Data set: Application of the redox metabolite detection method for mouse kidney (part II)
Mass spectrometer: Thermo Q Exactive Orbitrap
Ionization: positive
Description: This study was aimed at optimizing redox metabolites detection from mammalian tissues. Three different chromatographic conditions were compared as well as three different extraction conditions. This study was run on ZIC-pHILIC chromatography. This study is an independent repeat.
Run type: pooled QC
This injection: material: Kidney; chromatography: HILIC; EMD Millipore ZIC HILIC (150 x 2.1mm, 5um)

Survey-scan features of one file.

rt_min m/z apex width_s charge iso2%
8.62 286.140 8.7e5 19 1 -
8.62 205.118 5.4e5 15 1 -
8.65 191.103 1.1e6 16 1 -
8.65 234.077 1.0e6 19 1 5
8.67 351.158 8.0e5 16 1 -
8.67 219.026 6.1e5 16 - -
8.70 203.053 7.4e6 16 1 -
8.70 383.116 1.9e6 13 1 -
8.70 198.097 6.2e5 32 - -
8.72 441.163 1.3e7 16 1 3
8.72 120.066 3.1e6 13 - -
8.72 232.043 1.0e6 27 - -
8.72 217.068 6.8e5 15 - -
8.75 178.059 1.3e6 10 - -
8.75 307.026 6.4e5 18 - -
8.77 355.068 1.7e6 15 1 6
8.77 666.133 1.2e6 13 1 8
8.80 156.077 2.9e7 12 1 1
8.80 90.055 3.1e6 4 - -
8.80 165.088 2.3e6 12 - -
8.80 110.071 7.7e5 10 - -
8.82 333.086 8.1e6 51 1 2
8.82 306.154 8.5e5 13 - -
8.82 252.078 5.9e5 10 - -
8.82 221.003 4.2e5 9 - -
8.82 104.107 4.1e5 4 - -
8.85 296.066 2.3e6 12 1 -
8.85 130.159 8.1e5 99 - -
8.85 344.147 4.3e5 9 - -
8.85 612.171 4.2e5 9 - -
8.87 280.092 1.9e7 16 1 -
8.87 132.066 3.4e6 13 - -
8.90 132.082 1.9e6 16 - -
8.90 446.159 8.6e5 17 - -
8.90 263.146 5.8e5 12 - -
8.90 537.195 5.7e5 9 - -
8.92 336.087 4.7e6 22 1 -
8.92 132.081 1.8e6 18 - -
8.92 114.066 1.5e6 17 - -
8.92 170.096 9.9e5 695 - -
8.92 405.107 4.9e5 10 - -
8.94 125.000 2.5e6 7 - -
8.94 247.129 1.5e6 16 1 -
8.97 132.077 3.0e8 19 1 -
8.97 90.055 1.2e7 9 1 -
8.97 133.074 2.9e6 19 - -
8.97 261.604 6.5e5 13 - -
8.97 136.061 4.4e5 7 - -
8.99 133.080 1.2e7 19 1 -
8.99 515.213 7.7e6 10 1 -
8.99 74.096 6.1e6 32 - -
8.99 389.179 5.3e6 12 1 -
8.99 104.107 5.0e6 10 1 -
8.99 284.106 4.5e6 16 1 -
8.99 362.083 4.4e6 22 1 -
8.99 487.198 7.7e5 15 - -
8.99 495.067 4.5e5 19 - -
9.02 258.110 1.5e9 16 1 1
9.02 262.102 2.8e6 12 2 -
9.02 605.174 1.6e6 13 1 -
9.02 283.109 1.2e6 15 - -
9.02 361.087 1.2e6 20 - -
9.02 132.070 6.6e5 17 - -
9.02 132.117 5.9e5 20 - -
9.02 530.121 4.1e5 16 - -
9.04 90.055 1.2e7 10 - -
9.04 259.107 4.8e6 16 - -
9.04 177.039 4.5e6 20 - -
9.04 184.073 1.9e6 19 - -
9.04 86.096 9.1e5 16 - -
9.07 147.076 1.1e7 4 - -
9.07 258.132 2.2e6 16 - -
9.07 98.984 1.1e6 17 - -
9.09 348.070 8.4e7 16 1 2
9.09 230.096 1.2e7 22 1 4
9.09 258.091 4.8e6 16 - -
9.09 442.128 4.4e6 15 1 -
9.09 441.132 1.3e6 13 - -
9.09 258.136 1.0e6 17 - -
9.09 258.079 9.9e5 17 - -
9.09 71.073 9.2e5 13 - -
9.09 370.052 9.0e5 16 - -
9.09 304.150 6.3e5 16 - -
9.09 186.106 5.3e5 17 - -
9.11 130.050 1.3e7 6 - -
9.11 136.062 1.5e6 23 - -
9.11 129.066 1.5e6 17 - -
9.11 141.018 1.0e6 16 - -
9.11 194.066 8.0e5 20 - -
9.11 170.058 7.3e5 13 - -
9.11 695.133 5.6e5 12 - -
9.11 178.043 4.1e5 19 - -
9.11 102.128 4.1e5 43 - -
9.14 251.036 5.1e6 16 - -
9.14 501.066 1.0e6 12 - -
9.14 127.021 5.9e5 7 - -
9.14 598.099 5.5e5 17 - -
9.14 253.033 5.1e5 13 - -
9.16 126.022 6.9e7 19 1 5
9.16 143.048 1.4e6 17 - -
9.16 376.051 6.5e5 12 - -
9.19 148.004 1.9e6 22 - -
9.19 123.055 1.9e6 6 - -
9.19 84.044 1.6e6 7 - -
9.19 229.118 8.9e5 15 - -
9.19 626.081 6.6e5 10 - -
9.21 110.027 1.5e6 15 - -
9.21 523.048 1.0e6 16 - -
9.21 398.033 9.4e5 20 - -
9.21 773.078 8.7e5 16 - -
9.21 426.048 8.6e5 17 - -
9.21 147.070 6.0e5 6 - -
9.21 273.018 4.5e5 18 - -
9.24 174.040 5.1e5 89 - -
9.26 147.076 9.3e7 15 1 1
9.26 130.050 4.7e7 15 1 1
9.28 332.562 1.0e7 13 2 -
9.28 148.073 6.6e5 16 - -
9.31 664.117 1.9e7 15 1 6
9.31 146.092 8.3e5 16 - -
9.31 133.061 7.6e5 18 - -
9.31 542.069 7.3e5 15 1 -
9.31 147.083 6.5e5 12 - -
9.31 73.790 6.0e5 13 - -
9.31 73.789 4.2e5 13 - -
9.33 123.055 3.7e6 15 1 -
9.33 686.099 8.8e5 13 - -
9.33 189.123 6.0e5 15 - -
9.36 162.112 1.9e6 6 - -
9.36 261.144 4.4e5 15 - -
9.38 144.982 1.3e6 49 - -
9.38 190.119 9.7e5 15 1 -
9.38 337.079 5.7e5 13 - -
9.38 169.986 4.5e5 16 - -
9.41 169.058 1.6e6 12 1 -
9.41 233.113 9.5e5 13 1 -
9.41 155.043 6.7e5 10 - -
9.43 355.068 1.1e6 28 1 -
9.43 232.043 5.2e5 13 - -
9.48 74.096 4.7e6 6 - -
9.53 219.097 5.3e5 16 - -
9.61 192.024 1.1e6 13 1 -
9.61 345.127 7.0e5 15 1 -
9.61 323.145 5.2e5 15 1 -
9.63 227.114 3.5e6 13 1 -
9.63 104.071 1.6e6 22 1 -
9.63 186.016 5.1e5 10 - -
9.66 170.042 2.5e6 10 1 -
9.66 102.055 9.4e5 9 - -
9.68 148.060 9.7e7 15 1 1
9.68 130.050 1.7e7 15 1 1
9.68 332.145 5.5e5 10 1 -
9.68 234.077 4.8e5 24 - -
9.71 212.095 5.1e6 45 1 5
9.71 238.045 3.7e6 15 1 -
9.71 76.039 2.0e6 15 - -
9.71 84.044 1.5e6 15 - -
9.71 331.111 1.0e6 10 1 11
9.71 309.129 8.5e5 15 1 -
9.71 106.050 7.2e5 16 - -
9.71 260.027 6.1e5 13 - -
9.71 347.085 4.9e5 12 - -
9.71 329.149 4.6e5 16 - -
9.73 119.064 9.2e5 18 - -
9.73 254.019 7.9e5 12 - -
9.73 453.101 4.7e5 12 - -
9.75 216.063 1.3e7 16 1 1
9.75 74.096 5.2e6 136 - -
9.75 431.119 6.1e5 12 - -
9.75 425.044 4.5e5 15 1 -
9.80 118.061 2.8e7 18 - -
9.80 198.053 7.4e5 15 - -
9.80 222.029 4.2e5 13 - -
9.83 399.130 1.6e6 10 - -
9.83 301.127 1.4e6 10 1 -
9.83 421.111 5.1e5 12 1 -
9.85 184.073 1.6e8 13 1 1
9.85 399.145 1.2e7 18 1 4
9.85 262.050 8.5e6 15 1 4
9.85 505.070 5.2e6 13 1 9
9.85 367.139 2.6e6 9 1 -
9.85 206.055 2.6e6 15 1 -
9.85 560.079 1.8e6 13 1 5
9.85 139.123 6.8e5 132 - -
9.85 527.052 5.4e5 18 1 -
9.88 134.045 5.5e6 13 1 1
9.88 116.034 6.9e5 13 - -
9.88 88.039 5.7e5 12 - -
9.88 185.071 5.2e5 15 - -
9.88 271.103 4.2e5 16 - -
9.90 162.076 1.0e6 17 1 -
9.90 378.069 5.5e5 10 - -
9.93 448.048 9.9e5 14 1 -
9.93 306.058 4.7e5 11 - -
9.95 176.103 2.9e6 16 1 -
9.95 159.076 1.1e6 18 1 -
9.95 259.140 9.0e5 16 1 -
9.98 173.021 3.8e6 13 1 2
9.98 195.003 1.2e6 13 - -
9.98 333.140 5.8e5 12 1 -
